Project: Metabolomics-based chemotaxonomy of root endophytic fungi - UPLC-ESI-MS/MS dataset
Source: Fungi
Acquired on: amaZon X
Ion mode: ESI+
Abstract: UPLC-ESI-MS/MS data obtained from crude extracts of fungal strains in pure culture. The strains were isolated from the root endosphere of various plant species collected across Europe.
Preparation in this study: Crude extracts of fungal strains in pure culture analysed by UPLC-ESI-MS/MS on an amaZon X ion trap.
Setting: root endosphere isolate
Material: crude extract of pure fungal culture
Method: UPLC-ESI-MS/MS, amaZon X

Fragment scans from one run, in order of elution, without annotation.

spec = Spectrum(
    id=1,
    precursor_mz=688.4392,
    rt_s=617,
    ions=[(672.300, 29), (671.363, 100), (670.240, 23), (669.116, 10), (657.175, 25), (656.238, 17), (653.301, 21), (652.418, 12), (627.308, 19), (626.824, 9), (606.089, 10), (527.002, 15), (505.241, 10), (503.098, 32), (484.101, 12), (482.366, 9), (479.044, 11), (466.277, 9), (465.998, 9), (465.116, 14), (463.022, 10), (442.116, 8), (353.897, 9), (352.960, 8), (330.147, 9), (300.785, 11), (264.988, 11), (227.960, 10)]
)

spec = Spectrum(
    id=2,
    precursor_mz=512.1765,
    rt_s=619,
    ions=[(495.065, 54), (494.651, 38), (494.259, 79), (493.945, 90), (492.738, 45), (492.233, 37), (449.897, 22), (439.026, 40), (393.085, 38), (372.056, 23), (360.054, 20), (346.178, 33), (333.053, 23), (330.105, 100), (329.835, 38), (328.131, 92), (327.033, 38), (302.085, 32), (282.201, 31), (268.029, 32), (256.084, 35), (253.991, 20), (251.959, 20), (244.085, 18), (206.866, 24), (170.022, 31), (163.084, 33), (150.946, 39)]
)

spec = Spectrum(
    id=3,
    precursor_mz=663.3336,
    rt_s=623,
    ions=[(645.101, 16), (644.501, 10), (643.321, 32), (635.143, 22), (631.343, 11), (627.244, 8), (625.262, 9), (608.386, 9), (607.221, 20), (605.116, 8), (581.251, 9), (581.051, 11), (576.303, 12), (562.500, 9), (551.169, 12), (523.387, 11), (515.287, 15), (514.389, 14), (514.116, 19), (513.307, 29), (513.058, 9), (512.139, 10), (496.106, 21), (495.083, 17), (489.130, 11), (396.023, 11), (367.016, 9), (319.936, 100)]
)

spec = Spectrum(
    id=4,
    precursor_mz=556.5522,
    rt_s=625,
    ions=[(541.231, 16), (540.268, 63), (539.175, 100), (538.324, 71), (537.038, 27), (511.897, 19), (511.007, 22), (499.085, 18), (495.253, 23), (476.928, 15), (409.047, 17), (400.131, 19), (397.117, 14), (390.899, 25), (371.065, 22), (364.991, 13), (352.873, 26), (350.878, 14), (343.114, 25), (335.810, 34), (334.936, 47), (332.147, 14), (302.211, 13), (283.937, 15), (264.932, 20), (256.964, 23), (199.026, 49), (176.902, 15)]
)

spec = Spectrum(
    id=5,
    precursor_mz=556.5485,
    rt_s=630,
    ions=[(539.470, 47), (538.928, 100), (538.360, 48), (537.933, 29), (536.964, 28), (522.303, 44), (519.970, 51), (503.129, 39), (493.022, 70), (476.991, 95), (473.022, 28), (460.054, 55), (457.147, 27), (431.866, 47), (406.748, 35), (393.056, 98), (388.929, 29), (371.022, 68), (354.191, 60), (340.959, 41), (336.991, 33), (325.022, 35), (298.084, 26), (220.897, 63), (203.080, 54), (188.994, 30), (176.990, 31), (160.986, 46)]
)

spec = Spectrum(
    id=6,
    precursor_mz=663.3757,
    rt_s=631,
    ions=[(663.372, 60), (647.111, 45), (646.368, 35), (645.541, 37), (645.288, 50), (644.263, 65), (619.397, 32), (616.935, 32), (608.268, 36), (607.248, 80), (582.047, 67), (580.235, 52), (561.928, 53), (551.208, 100), (549.039, 47), (543.147, 50), (523.431, 30), (523.215, 53), (514.371, 31), (513.234, 50), (491.190, 41), (448.897, 29), (446.977, 53), (433.236, 55), (408.157, 36), (380.085, 29), (334.960, 31), (237.991, 31)]
)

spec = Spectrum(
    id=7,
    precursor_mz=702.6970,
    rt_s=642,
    ions=[(700.835, 7), (686.374, 16), (686.179, 12), (685.194, 33), (684.385, 14), (683.278, 21), (634.118, 6), (619.068, 6), (553.204, 8), (552.807, 7), (546.158, 7), (521.053, 6), (512.241, 8), (510.893, 7), (504.150, 26), (503.211, 27), (503.053, 100), (497.957, 9), (484.916, 13), (459.006, 6), (425.128, 7), (417.085, 7), (396.931, 9), (378.865, 9), (352.873, 6), (349.027, 7), (308.918, 12), (265.960, 9)]
)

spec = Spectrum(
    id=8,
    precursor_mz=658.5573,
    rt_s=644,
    ions=[(642.376, 3), (641.345, 16), (640.466, 4), (640.165, 5), (639.188, 4), (638.854, 3), (596.723, 3), (575.045, 5), (460.089, 16), (459.037, 100), (415.031, 4), (388.959, 3), (370.924, 6), (308.938, 8), (282.928, 4), (274.959, 3), (267.014, 3)]
)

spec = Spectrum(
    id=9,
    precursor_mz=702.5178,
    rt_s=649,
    ions=[(686.110, 27), (685.417, 72), (685.120, 57), (684.341, 49), (684.140, 34), (683.109, 45), (658.288, 36), (643.211, 30), (639.094, 72), (631.187, 28), (627.330, 31), (621.095, 27), (619.024, 34), (581.063, 41), (542.147, 28), (514.113, 25), (513.420, 66), (512.271, 36), (503.122, 100), (495.139, 40), (483.075, 31), (482.053, 35), (439.265, 42), (438.974, 37), (406.897, 25), (375.084, 26), (302.897, 28), (282.991, 27)]
)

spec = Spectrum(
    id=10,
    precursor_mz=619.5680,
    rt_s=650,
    ions=[(603.275, 23), (603.081, 100), (602.288, 63), (601.159, 97), (587.241, 27), (583.147, 37), (582.147, 25), (578.836, 28), (576.087, 50), (574.148, 37), (566.272, 23), (535.926, 27), (535.678, 36), (533.124, 23), (530.175, 42), (518.906, 28), (517.092, 23), (504.102, 29), (486.147, 34), (457.100, 27), (452.855, 52), (443.022, 28), (417.111, 23), (410.928, 46), (408.001, 34), (398.808, 30), (332.929, 39), (178.835, 24)]
)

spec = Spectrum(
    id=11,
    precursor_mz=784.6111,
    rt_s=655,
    ions=[(782.429, 37), (768.161, 69), (767.262, 100), (766.320, 44), (765.258, 55), (752.414, 27), (737.618, 28), (727.369, 26), (726.334, 55), (702.245, 92), (657.160, 39), (635.255, 25), (621.221, 42), (593.202, 42), (577.034, 38), (539.919, 34), (531.122, 44), (521.149, 23), (517.938, 26), (493.084, 33), (461.034, 30), (403.010, 37), (391.855, 24), (374.928, 31), (350.116, 33), (299.053, 23), (292.909, 31), (264.990, 23)]
)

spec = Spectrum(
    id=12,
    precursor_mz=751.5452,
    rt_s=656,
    ions=[(733.996, 12), (733.662, 17), (733.249, 100), (732.311, 22), (720.305, 17), (713.117, 21), (709.237, 13), (671.161, 16), (668.396, 23), (668.025, 17), (666.553, 12), (656.315, 14), (653.400, 16), (652.128, 20), (572.292, 17), (561.129, 19), (558.178, 14), (546.113, 19), (532.236, 17), (528.270, 12), (527.328, 14), (524.817, 13), (512.317, 14), (438.040, 48), (419.904, 18), (418.966, 20), (386.929, 19), (353.081, 12)]
)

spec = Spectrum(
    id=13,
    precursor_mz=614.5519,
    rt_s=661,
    ions=[(598.253, 7), (598.060, 6), (597.269, 100), (596.849, 6), (596.522, 5), (596.184, 24), (595.223, 27), (586.209, 6), (551.460, 4), (532.951, 6), (510.153, 5), (467.210, 6), (453.177, 5), (452.346, 4), (449.971, 8), (448.937, 48), (415.023, 29), (395.897, 6), (372.094, 5), (358.169, 5), (353.022, 5), (341.002, 4), (314.943, 10), (308.957, 5), (271.703, 5), (240.116, 5), (220.834, 5), (202.821, 5)]
)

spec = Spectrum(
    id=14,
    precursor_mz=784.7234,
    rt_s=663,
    ions=[(769.145, 34), (768.266, 100), (767.269, 98), (766.600, 23), (766.261, 47), (765.278, 53), (749.542, 21), (736.956, 20), (722.241, 22), (716.236, 41), (713.679, 20), (703.434, 23), (701.321, 29), (689.209, 18), (687.292, 19), (657.315, 22), (637.225, 26), (635.181, 32), (616.969, 25), (595.076, 21), (579.928, 25), (564.054, 22), (542.931, 18), (474.070, 19), (467.982, 34), (364.935, 32), (284.054, 21), (274.959, 21)]
)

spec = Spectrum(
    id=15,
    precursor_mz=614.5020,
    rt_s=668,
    ions=[(597.322, 48), (597.145, 85), (596.150, 58), (595.159, 100), (581.254, 33), (556.743, 33), (555.061, 28), (549.992, 53), (542.085, 27), (534.265, 31), (531.836, 22), (531.086, 36), (527.911, 23), (524.960, 38), (516.803, 20), (497.834, 28), (455.023, 29), (452.034, 20), (415.975, 59), (415.001, 56), (412.959, 28), (403.128, 22), (341.897, 23), (326.960, 36), (312.945, 32), (310.022, 22), (277.928, 24), (264.959, 24)]
)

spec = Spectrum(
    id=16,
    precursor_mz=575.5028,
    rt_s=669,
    ions=[(560.179, 23), (559.298, 38), (559.073, 74), (558.771, 19), (558.210, 60), (556.192, 23), (554.776, 56), (546.366, 20), (531.116, 19), (496.171, 26), (470.053, 26), (456.023, 19), (455.119, 100), (427.084, 19), (396.147, 22), (393.057, 44), (370.995, 17), (351.897, 26), (347.834, 49), (346.897, 50), (321.045, 33), (313.178, 38), (293.048, 45), (265.053, 41), (245.897, 53), (236.022, 23), (217.990, 40), (183.021, 21)]
)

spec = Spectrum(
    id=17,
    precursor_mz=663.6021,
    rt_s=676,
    ions=[(647.212, 5), (646.146, 3), (645.289, 4), (644.243, 10), (641.022, 3), (635.062, 5), (633.169, 4), (619.116, 4), (611.178, 4), (607.370, 7), (607.161, 11), (583.181, 5), (552.163, 5), (551.171, 11), (549.182, 5), (544.200, 21), (543.231, 100), (523.347, 7), (502.314, 4), (499.168, 8), (495.156, 4), (453.083, 5), (414.968, 3), (377.022, 4), (335.976, 6), (334.993, 5), (314.991, 4), (282.893, 4)]
)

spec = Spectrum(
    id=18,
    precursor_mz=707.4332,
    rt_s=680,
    ions=[(689.374, 10), (688.435, 9), (677.122, 7), (675.553, 9), (663.323, 13), (644.069, 7), (625.327, 20), (624.095, 10), (623.353, 7), (609.356, 7), (595.135, 7), (589.236, 8), (588.329, 33), (587.318, 100), (580.170, 8), (503.328, 11), (502.185, 6), (491.116, 7), (489.059, 15), (457.054, 7), (450.020, 6), (439.054, 7), (406.928, 6), (405.991, 9), (375.127, 7), (268.954, 8), (264.077, 9), (245.865, 10)]
)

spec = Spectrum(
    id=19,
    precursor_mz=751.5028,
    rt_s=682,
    ions=[(749.472, 11), (741.804, 11), (735.267, 19), (734.389, 49), (733.273, 22), (732.359, 17), (732.081, 12), (718.178, 10), (715.455, 14), (711.227, 19), (706.452, 21), (669.276, 18), (669.071, 16), (660.255, 14), (633.412, 21), (632.397, 25), (632.215, 33), (631.353, 100), (608.186, 12), (563.086, 12), (562.110, 12), (548.356, 10), (542.960, 15), (493.116, 11), (489.099, 20), (470.911, 14), (407.053, 11), (321.084, 10)]
)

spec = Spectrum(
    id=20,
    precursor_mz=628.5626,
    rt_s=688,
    ions=[(612.293, 15), (611.217, 58), (610.288, 46), (609.678, 25), (609.212, 65), (585.352, 22), (581.104, 25), (572.241, 15), (567.459, 17), (547.008, 39), (546.839, 18), (545.027, 100), (482.147, 17), (460.060, 14), (456.348, 29), (441.041, 17), (436.972, 30), (436.241, 16), (420.998, 15), (414.993, 95), (392.849, 20), (392.031, 13), (379.053, 20), (370.982, 15), (363.210, 14), (346.972, 27), (247.116, 13), (202.897, 13)]
)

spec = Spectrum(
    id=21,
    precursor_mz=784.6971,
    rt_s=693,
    ions=[(768.183, 24), (767.249, 100), (766.423, 29), (765.282, 90), (750.364, 46), (748.174, 23), (738.359, 30), (731.384, 46), (723.131, 40), (716.366, 28), (703.143, 46), (702.018, 54), (701.105, 69), (686.083, 25), (649.202, 27), (635.401, 24), (604.237, 43), (599.096, 30), (595.129, 48), (577.207, 32), (575.020, 22), (553.994, 39), (549.145, 36), (513.053, 26), (505.145, 38), (480.982, 22), (428.428, 36), (258.866, 31)]
)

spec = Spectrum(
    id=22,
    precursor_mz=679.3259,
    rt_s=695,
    ions=[(677.397, 100), (663.328, 6), (661.208, 11), (659.502, 4), (659.265, 7), (634.208, 5), (599.185, 9), (598.193, 17), (597.746, 4), (597.260, 10), (596.906, 6), (595.207, 5), (579.230, 4), (462.032, 9), (459.843, 3), (285.890, 3)]
)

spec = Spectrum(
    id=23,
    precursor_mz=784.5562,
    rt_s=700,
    ions=[(768.173, 53), (767.268, 93), (766.405, 20), (766.232, 65), (765.201, 87), (764.428, 37), (753.343, 25), (752.279, 21), (748.423, 21), (747.326, 20), (737.352, 21), (701.234, 45), (700.354, 100), (699.197, 26), (643.393, 19), (635.174, 45), (624.192, 22), (619.228, 20), (605.238, 22), (594.083, 35), (579.140, 37), (578.169, 22), (577.050, 23), (563.076, 21), (527.246, 22), (354.049, 20), (353.023, 44), (334.892, 19)]
)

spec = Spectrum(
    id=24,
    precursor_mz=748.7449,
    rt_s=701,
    ions=[(732.414, 4), (731.371, 4), (731.085, 5), (730.467, 5), (730.202, 7), (729.498, 4), (729.128, 7), (711.296, 4), (701.360, 5), (700.263, 7), (699.256, 4), (691.411, 4), (674.334, 6), (635.151, 4), (598.370, 3), (591.469, 17), (581.146, 7), (543.141, 4), (512.076, 8), (511.027, 29), (510.056, 100), (462.063, 12), (413.997, 6), (400.964, 4), (354.114, 3), (353.068, 4), (336.938, 3), (271.885, 4)]
)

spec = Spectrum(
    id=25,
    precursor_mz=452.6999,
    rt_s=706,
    ions=[(313.183, 21), (312.215, 100), (310.216, 11), (184.096, 6), (172.129, 6)]
)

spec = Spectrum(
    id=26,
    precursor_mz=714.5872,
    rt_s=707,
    ions=[(698.349, 22), (698.113, 19), (697.162, 54), (696.342, 100), (695.189, 31), (677.321, 38), (653.177, 19), (641.514, 25), (640.241, 32), (614.335, 22), (601.267, 22), (568.971, 22), (551.171, 19), (541.211, 23), (525.056, 26), (509.272, 20), (475.130, 20), (470.928, 21), (464.173, 22), (433.093, 23), (405.023, 21), (387.742, 22), (378.118, 19), (325.014, 20), (301.084, 23), (287.107, 19), (282.928, 25), (282.053, 24)]
)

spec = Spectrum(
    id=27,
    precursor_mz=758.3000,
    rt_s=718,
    ions=[(756.443, 76), (741.208, 67), (740.530, 50), (740.055, 75), (739.228, 79), (727.272, 66), (726.240, 53), (721.381, 69), (676.241, 84), (674.855, 73), (659.484, 67), (647.272, 51), (633.323, 50), (618.303, 49), (617.291, 72), (591.135, 100), (569.055, 51), (568.219, 80), (567.146, 99), (553.053, 49), (548.968, 58), (537.105, 58), (532.992, 51), (386.308, 51), (374.803, 68), (362.897, 51), (283.063, 60), (258.772, 51)]
)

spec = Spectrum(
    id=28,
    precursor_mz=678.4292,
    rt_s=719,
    ions=[(662.306, 79), (661.284, 100), (660.551, 46), (660.337, 96), (659.425, 29), (658.372, 23), (646.211, 33), (596.948, 50), (596.213, 59), (595.417, 44), (595.177, 36), (562.394, 26), (529.963, 33), (499.209, 25), (488.178, 23), (473.139, 22), (462.996, 23), (446.050, 36), (437.991, 42), (436.929, 26), (430.991, 25), (422.742, 21), (414.803, 23), (386.023, 23), (336.116, 24), (311.115, 22), (272.834, 27), (238.084, 50)]
)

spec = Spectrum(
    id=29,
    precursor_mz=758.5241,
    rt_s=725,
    ions=[(742.177, 33), (741.299, 88), (740.493, 35), (740.198, 44), (739.967, 22), (739.253, 100), (738.629, 23), (723.168, 36), (699.196, 20), (696.147, 33), (675.273, 33), (644.118, 24), (640.245, 23), (595.053, 20), (578.273, 42), (570.991, 22), (568.057, 24), (567.079, 41), (555.149, 25), (552.075, 33), (539.303, 19), (518.132, 23), (517.002, 24), (409.335, 19), (374.930, 22), (300.269, 21), (284.239, 24), (283.140, 40)]
)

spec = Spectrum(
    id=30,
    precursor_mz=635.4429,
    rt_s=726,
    ions=[(619.345, 4), (618.108, 23), (617.118, 100), (616.423, 9), (616.128, 4), (603.210, 8), (599.155, 10), (598.303, 4), (589.016, 6), (561.993, 6), (555.018, 11), (554.032, 5), (552.977, 5), (484.803, 4), (470.983, 6), (444.898, 4), (441.009, 7), (430.899, 17), (430.178, 4), (416.854, 5), (416.148, 8), (409.088, 6), (391.180, 9), (331.991, 4), (314.928, 7), (243.835, 4), (235.053, 7), (205.022, 5)]
)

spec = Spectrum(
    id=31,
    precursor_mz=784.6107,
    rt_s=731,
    ions=[(782.568, 55), (768.430, 18), (768.208, 21), (767.305, 100), (766.304, 54), (765.291, 41), (765.050, 43), (753.303, 31), (751.317, 16), (749.343, 27), (726.378, 62), (703.061, 31), (701.296, 15), (696.866, 16), (694.960, 22), (637.145, 21), (622.485, 23), (595.138, 35), (593.264, 29), (588.959, 16), (581.105, 19), (563.077, 26), (502.254, 24), (430.945, 17), (404.835, 27), (400.947, 22), (330.116, 19), (264.959, 18)]
)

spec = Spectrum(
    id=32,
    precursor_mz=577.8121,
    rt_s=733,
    ions=[(497.107, 30), (496.116, 35), (495.129, 100)]
)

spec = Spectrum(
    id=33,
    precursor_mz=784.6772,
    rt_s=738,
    ions=[(775.907, 13), (768.285, 46), (767.204, 68), (766.229, 72), (765.200, 100), (750.268, 14), (738.359, 16), (703.119, 86), (701.347, 15), (701.011, 15), (696.366, 17), (685.137, 17), (671.376, 15), (635.201, 18), (634.116, 21), (621.199, 28), (617.133, 23), (606.088, 13), (595.276, 40), (581.044, 16), (580.177, 14), (577.178, 33), (575.046, 14), (563.185, 16), (496.041, 15), (445.012, 17), (416.961, 22), (413.899, 19)]
)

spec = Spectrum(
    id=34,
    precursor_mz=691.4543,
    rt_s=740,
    ions=[(675.208, 71), (674.271, 44), (673.331, 90), (672.407, 95), (671.540, 75), (660.357, 39), (650.259, 36), (646.710, 37), (631.363, 67), (609.960, 41), (609.328, 35), (608.261, 54), (595.299, 38), (593.197, 37), (579.388, 40), (571.402, 68), (568.350, 37), (523.051, 40), (503.066, 58), (453.023, 35), (452.118, 51), (444.997, 100), (425.144, 36), (366.975, 34), (350.007, 76), (334.994, 37), (286.106, 65), (285.890, 40)]
)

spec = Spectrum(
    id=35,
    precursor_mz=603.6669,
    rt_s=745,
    ions=[(587.235, 71), (585.152, 95), (584.288, 47), (582.835, 25), (581.678, 33), (573.116, 54), (570.240, 26), (569.289, 30), (566.804, 29), (564.147, 58), (559.178, 26), (555.310, 48), (551.428, 27), (546.321, 96), (545.263, 29), (543.558, 26), (543.184, 34), (542.932, 30), (542.055, 39), (535.058, 33), (523.151, 72), (522.041, 100), (521.681, 31), (520.040, 52), (503.917, 61), (503.360, 49), (485.111, 52), (469.147, 65)]
)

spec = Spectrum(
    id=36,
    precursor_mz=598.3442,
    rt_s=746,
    ions=[(582.414, 23), (581.531, 17), (581.366, 59), (581.004, 58), (580.110, 31), (579.175, 100), (562.867, 20), (527.928, 18), (525.407, 22), (458.991, 15), (458.154, 25), (448.998, 22), (441.135, 16), (427.109, 18), (416.974, 74), (392.991, 15), (392.152, 20), (391.928, 15), (386.910, 16), (379.897, 17), (379.147, 15), (376.272, 16), (371.003, 31), (342.994, 26), (342.311, 28), (319.835, 24), (202.963, 28), (191.004, 20)]
)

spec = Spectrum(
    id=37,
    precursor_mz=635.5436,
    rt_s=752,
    ions=[(619.403, 5), (619.090, 8), (618.148, 35), (617.445, 6), (617.129, 100), (605.077, 7), (599.302, 7), (584.116, 5), (576.321, 5), (552.859, 5), (538.991, 5), (488.977, 12), (474.116, 5), (463.988, 6), (448.993, 7), (440.252, 7), (433.047, 6), (432.209, 6), (430.744, 6), (414.789, 4), (398.950, 16), (381.270, 7), (366.115, 5), (354.903, 10), (336.830, 5), (332.116, 9), (285.053, 4), (262.962, 4)]
)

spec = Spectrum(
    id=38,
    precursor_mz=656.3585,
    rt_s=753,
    ions=[(654.025, 40), (639.058, 53), (638.320, 35), (637.310, 80), (626.272, 18), (611.218, 34), (575.949, 33), (575.085, 97), (574.064, 100), (572.985, 98), (569.334, 21), (550.991, 20), (549.141, 22), (534.022, 32), (517.046, 18), (501.304, 23), (484.147, 22), (451.077, 52), (448.053, 21), (445.147, 20), (435.209, 24), (417.075, 20), (416.150, 21), (415.812, 20), (399.897, 31), (379.054, 32), (339.834, 26), (319.215, 19)]
)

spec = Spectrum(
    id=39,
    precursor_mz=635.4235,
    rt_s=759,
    ions=[(619.148, 66), (618.259, 22), (618.084, 51), (617.197, 30), (617.089, 100), (616.116, 14), (604.396, 31), (588.928, 25), (586.957, 17), (577.429, 13), (552.172, 14), (551.239, 28), (550.115, 13), (490.987, 23), (478.975, 15), (472.097, 20), (463.116, 31), (461.114, 21), (447.012, 17), (430.974, 19), (414.960, 18), (403.834, 15), (398.835, 15), (384.916, 17), (380.991, 13), (361.990, 15), (298.928, 13), (244.952, 25)]
)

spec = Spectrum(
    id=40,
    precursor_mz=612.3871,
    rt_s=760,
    ions=[(610.229, 15), (595.202, 50), (594.309, 25), (593.176, 23), (592.467, 17), (565.116, 12), (553.510, 18), (542.242, 13), (531.068, 14), (530.105, 16), (529.122, 21), (528.834, 12), (496.658, 23), (462.995, 31), (449.984, 25), (440.709, 14), (393.820, 12), (390.870, 12), (388.928, 13), (370.988, 21), (308.084, 12), (284.095, 26), (283.133, 100), (282.179, 28), (256.051, 27), (255.115, 81), (228.883, 14), (227.012, 12)]
)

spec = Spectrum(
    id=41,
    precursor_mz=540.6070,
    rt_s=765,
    ions=[(524.258, 100), (523.341, 3), (523.147, 6), (522.187, 13), (521.444, 3), (507.178, 5), (506.210, 5), (504.991, 4), (488.085, 3), (456.929, 3), (441.209, 3), (424.053, 6), (387.084, 3), (338.189, 11), (334.995, 4), (327.215, 7), (311.141, 27), (298.191, 5), (283.924, 84), (283.165, 5), (282.996, 9), (270.272, 4), (257.053, 4), (256.297, 3), (239.897, 6), (206.961, 7)]
)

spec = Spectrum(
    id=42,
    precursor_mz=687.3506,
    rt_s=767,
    ions=[(669.322, 73), (668.539, 100), (667.698, 38), (667.499, 38), (655.932, 46), (640.228, 70), (637.745, 48), (604.260, 54), (587.229, 67), (557.254, 42), (523.210, 37), (515.261, 55), (507.678, 41), (506.682, 44), (505.711, 48), (482.188, 39), (481.127, 94), (479.095, 53), (467.060, 84), (446.869, 49), (440.085, 39), (418.994, 42), (408.938, 42), (395.094, 40), (376.938, 49), (351.018, 43), (335.034, 43), (272.897, 35)]
)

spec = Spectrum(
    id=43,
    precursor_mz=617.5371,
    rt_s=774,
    ions=[(601.359, 75), (600.318, 40), (598.242, 85), (582.428, 56), (573.178, 38), (563.241, 49), (546.272, 54), (537.043, 70), (534.930, 58), (519.241, 45), (516.354, 43), (501.397, 43), (499.194, 48), (498.977, 100), (498.116, 42), (489.189, 49), (426.053, 40), (401.029, 42), (400.147, 40), (372.116, 43), (347.029, 46), (320.082, 47), (318.101, 38), (312.135, 46), (311.149, 46), (296.991, 48), (285.994, 73), (190.928, 49)]
)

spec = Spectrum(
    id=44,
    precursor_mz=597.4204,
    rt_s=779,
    ions=[(579.311, 5), (579.032, 4), (577.960, 9), (561.397, 4), (560.997, 7), (553.245, 9), (551.197, 11), (546.069, 4), (516.147, 7), (493.272, 6), (491.059, 3), (452.865, 3), (449.866, 3), (445.053, 5), (431.929, 5), (430.110, 6), (407.161, 12), (383.679, 5), (378.065, 42), (377.040, 100), (343.020, 4), (328.178, 4), (321.053, 3), (311.053, 4), (283.090, 4), (255.109, 5), (227.084, 3)]
)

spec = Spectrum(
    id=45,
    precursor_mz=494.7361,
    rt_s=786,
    ions=[(478.340, 3), (478.147, 5), (477.116, 8), (451.133, 9), (449.115, 4), (433.272, 5), (411.835, 3), (366.928, 3), (354.334, 5), (326.834, 6), (298.165, 10), (283.053, 4), (279.022, 5), (271.273, 11), (271.086, 14), (270.124, 100), (269.146, 4), (268.131, 18), (266.834, 3), (253.834, 3), (242.866, 6), (214.053, 5), (204.865, 4), (158.802, 3)]
)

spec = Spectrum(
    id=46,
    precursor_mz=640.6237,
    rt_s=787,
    ions=[(626.241, 6), (625.211, 4), (623.277, 25), (621.379, 6), (604.276, 5), (597.225, 29), (596.937, 5), (596.116, 5), (595.212, 8), (581.322, 8), (559.335, 6), (559.058, 9), (558.213, 6), (557.348, 6), (513.182, 6), (511.292, 6), (492.076, 7), (449.081, 7), (435.084, 5), (391.171, 8), (383.017, 9), (365.053, 7), (311.064, 5), (284.987, 9), (284.055, 22), (283.092, 100), (254.968, 9), (235.018, 9)]
)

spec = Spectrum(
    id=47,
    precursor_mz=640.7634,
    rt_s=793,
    ions=[(625.200, 22), (624.461, 21), (623.534, 87), (623.197, 79), (606.214, 19), (597.049, 34), (577.209, 28), (571.205, 36), (559.966, 20), (557.184, 24), (556.897, 24), (523.209, 32), (495.338, 23), (486.336, 22), (471.361, 27), (457.156, 28), (444.929, 71), (432.053, 19), (425.179, 23), (405.053, 30), (370.928, 21), (336.866, 26), (312.755, 27), (292.803, 27), (283.888, 21), (283.052, 100), (250.897, 19), (231.031, 20)]
)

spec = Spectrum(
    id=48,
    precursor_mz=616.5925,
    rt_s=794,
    ions=[(600.613, 8), (599.337, 18), (598.488, 8), (598.375, 20), (597.263, 4), (558.154, 4), (534.993, 4), (529.054, 4), (525.116, 4), (445.272, 4), (407.710, 4), (402.695, 6), (361.970, 4), (361.070, 25), (360.167, 100), (358.000, 4), (339.149, 5), (318.254, 4), (302.148, 4), (301.081, 6), (300.116, 27), (283.198, 6), (282.161, 4), (282.046, 33), (264.044, 7), (254.157, 9), (202.928, 4), (188.964, 5)]
)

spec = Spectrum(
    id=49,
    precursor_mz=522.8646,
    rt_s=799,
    ions=[(299.175, 16), (298.185, 100), (296.189, 4), (271.218, 13), (270.178, 86)]
)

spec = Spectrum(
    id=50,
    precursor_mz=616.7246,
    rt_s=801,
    ions=[(599.379, 38), (598.291, 15), (587.961, 34), (579.084, 15), (571.196, 27), (555.359, 23), (533.328, 19), (513.272, 14), (466.175, 15), (461.117, 17), (455.116, 13), (437.013, 14), (436.147, 17), (419.054, 19), (416.009, 21), (414.961, 30), (360.121, 100), (349.866, 15), (337.022, 16), (336.084, 21), (332.022, 20), (330.901, 67), (316.037, 16), (310.211, 14), (309.276, 21), (309.074, 28), (300.178, 17), (258.993, 23)]
)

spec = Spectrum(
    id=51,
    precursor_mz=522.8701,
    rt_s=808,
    ions=[(504.147, 8), (503.167, 11), (499.334, 8), (479.303, 7), (477.162, 8), (464.115, 9), (459.087, 9), (441.835, 6), (421.864, 8), (349.928, 5), (348.928, 14), (300.850, 9), (300.177, 5), (299.118, 23), (298.366, 22), (298.128, 68), (297.241, 16), (295.959, 6), (271.338, 16), (270.231, 100), (269.710, 11), (268.147, 12), (262.115, 8), (243.897, 5), (240.834, 17), (218.959, 7), (160.928, 7), (156.834, 8)]
)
